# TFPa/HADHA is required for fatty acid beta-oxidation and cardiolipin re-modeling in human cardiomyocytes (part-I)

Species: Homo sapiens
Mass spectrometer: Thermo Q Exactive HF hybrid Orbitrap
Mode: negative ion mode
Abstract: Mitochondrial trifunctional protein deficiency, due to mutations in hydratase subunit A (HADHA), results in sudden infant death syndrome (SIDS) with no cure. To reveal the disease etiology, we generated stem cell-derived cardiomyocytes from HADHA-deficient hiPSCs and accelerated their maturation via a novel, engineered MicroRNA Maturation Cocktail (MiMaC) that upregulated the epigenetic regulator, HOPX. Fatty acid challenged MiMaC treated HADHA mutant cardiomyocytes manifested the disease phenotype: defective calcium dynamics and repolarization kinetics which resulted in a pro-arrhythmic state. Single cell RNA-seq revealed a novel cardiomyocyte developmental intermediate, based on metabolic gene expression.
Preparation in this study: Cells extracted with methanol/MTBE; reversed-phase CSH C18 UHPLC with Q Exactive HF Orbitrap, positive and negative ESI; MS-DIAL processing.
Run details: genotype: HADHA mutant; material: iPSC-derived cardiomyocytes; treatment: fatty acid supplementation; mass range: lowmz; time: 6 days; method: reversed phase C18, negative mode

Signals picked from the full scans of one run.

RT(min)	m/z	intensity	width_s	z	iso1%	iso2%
3.95	810.5329	1.2e5	2	-	-	-
3.96	807.5044	7.0e5	6	-	-	-
3.96	593.1232	6.2e5	3	1	51	36
3.96	639.1282	3.5e5	3	1	38	30
3.96	845.5348	1.2e5	2	-	-	-
3.97	1021.5254	1.3e5	3	-	-	-
3.98	459.3271	2.3e5	4	1	21	-
3.98	915.4780	2.3e5	3	1	49	44
3.98	214.3799	1.5e5	3	-	-	-
3.98	832.5149	1.4e5	3	-	-	-
3.99	939.5233	7.0e5	4	1	59	16
3.99	590.4200	3.3e5	3	-	-	-
3.99	925.5080	2.0e5	3	1	60	-
3.99	212.0523	1.3e5	6	-	-	-
4.00	134.8935	8.7e5	5	-	-	-
4.00	136.8905	3.1e5	4	-	-	-
4.00	693.4723	2.5e5	2	-	-	-
4.00	847.5502	1.9e5	5	1	58	-
4.00	871.5508	1.2e5	3	-	-	-
4.02	211.2292	1.9e5	4	-	-	-
4.03	523.4006	2.1e5	3	-	-	-
4.03	509.3846	2.0e5	3	-	-	-
4.03	208.3532	1.4e5	16	-	-	-
4.03	465.3265	1.3e5	3	-	-	-
4.04	983.4611	5.4e5	3	1	63	25
4.04	220.8837	3.6e5	3	-	-	-
4.04	592.4353	2.4e5	3	1	44	-
4.04	782.4991	2.1e5	5	-	-	-
4.04	220.8905	1.9e5	4	-	-	-
4.04	221.1346	1.8e5	3	-	-	-
4.04	941.4935	1.8e5	4	-	-	-
4.04	122.9683	1.3e5	3	-	-	-
4.04	304.2420	1.2e5	4	-	-	-
4.05	965.5387	8.2e5	4	1	63	23
4.05	951.5227	2.5e5	4	1	51	-
4.05	733.5514	6.6e5	3	1	42	-
4.05	325.3112	2.9e5	3	-	-	-
4.05	897.4607	1.8e5	3	-	-	-
4.06	445.3690	2.0e5	5	-	-	-
4.06	719.5352	1.6e5	3	1	30	-
4.06	468.4058	1.3e5	4	-	-	-
4.07	134.8935	7.8e5	2	-	-	-
4.07	166.0395	7.0e5	3	-	-	-
4.07	149.0085	5.7e5	3	-	-	-
4.07	224.0268	4.0e5	3	-	-	-
4.07	225.0250	3.1e5	2	-	-	-
4.07	297.0471	2.0e5	3	-	-	-
4.07	215.8985	1.6e5	35	-	-	-
4.07	208.3505	1.4e5	8	-	-	-
4.08	821.1898	3.1e5	3	-	-	-
4.08	820.1882	2.7e5	3	-	-	-
4.08	225.0618	2.2e5	2	-	-	-
4.08	212.0967	1.7e5	14	-	-	-
4.08	793.1692	3.4e5	3	1	63	88
4.09	116.9273	6.8e5	6	-	-	-
4.09	808.5143	5.7e5	5	1	43	8
4.09	758.4995	3.5e5	5	1	46	-
4.09	719.4880	3.1e5	7	-	-	-
4.09	941.5391	2.9e5	3	1	44	-
4.10	769.5038	4.8e5	3	1	54	-
4.10	481.3308	1.9e5	5	-	-	-
4.10	158.9381	1.6e5	5	-	-	-
4.11	114.9350	2.3e5	10	-	-	-
4.11	721.5035	1.7e5	2	1	51	-
4.12	212.9255	1.8e5	5	-	-	-
4.12	743.1403	2.2e5	3	-	-	-
4.12	211.2288	1.8e5	5	-	-	-
4.13	212.0212	4.8e5	3	-	-	-
4.13	744.1408	1.8e5	3	-	-	-
4.13	862.5585	1.3e5	2	-	-	-
4.13	671.1004	1.2e5	2	1	51	32
4.14	795.5192	2.1e5	3	1	50	-
4.14	836.5353	1.3e5	2	-	-	-
4.15	745.5506	3.4e5	3	1	44	-
4.15	784.5150	2.5e5	4	1	53	-
4.15	215.9002	1.3e5	6	-	-	-
4.15	736.5149	3.4e5	3	1	49	-
4.15	521.3850	1.8e5	2	-	-	-
4.17	847.5504	2.8e5	3	1	72	-
4.17	461.3639	1.9e5	6	1	21	-
4.17	445.3536	1.8e5	6	-	-	-
4.17	829.5227	1.7e5	2	-	-	-
4.17	722.4993	1.7e5	3	-	-	-
4.17	286.1115	1.5e5	3	-	-	-
4.17	339.1999	1.5e5	3	-	-	-
4.17	420.3227	1.3e5	4	-	-	-
4.18	433.3356	8.1e5	3	1	31	-
4.18	394.2631	6.7e5	9	1	21	-
4.18	139.0059	5.3e5	13	-	-	-
4.18	501.3802	3.9e5	4	-	-	-
4.18	331.2674	3.9e5	5	1	10	-
4.18	202.9868	3.8e5	4	-	-	-
4.18	230.0488	3.5e5	16	-	-	-
4.18	112.9844	3.4e5	9	-	-	-
4.18	144.0556	3.4e5	35	-	-	-
4.18	657.2034	3.3e5	3	1	33	-
4.18	325.1841	2.9e5	4	1	13	-
4.18	393.2849	2.7e5	3	1	21	-
4.18	199.1699	2.7e5	3	-	-	-
4.18	414.1686	2.6e5	2	1	24	-
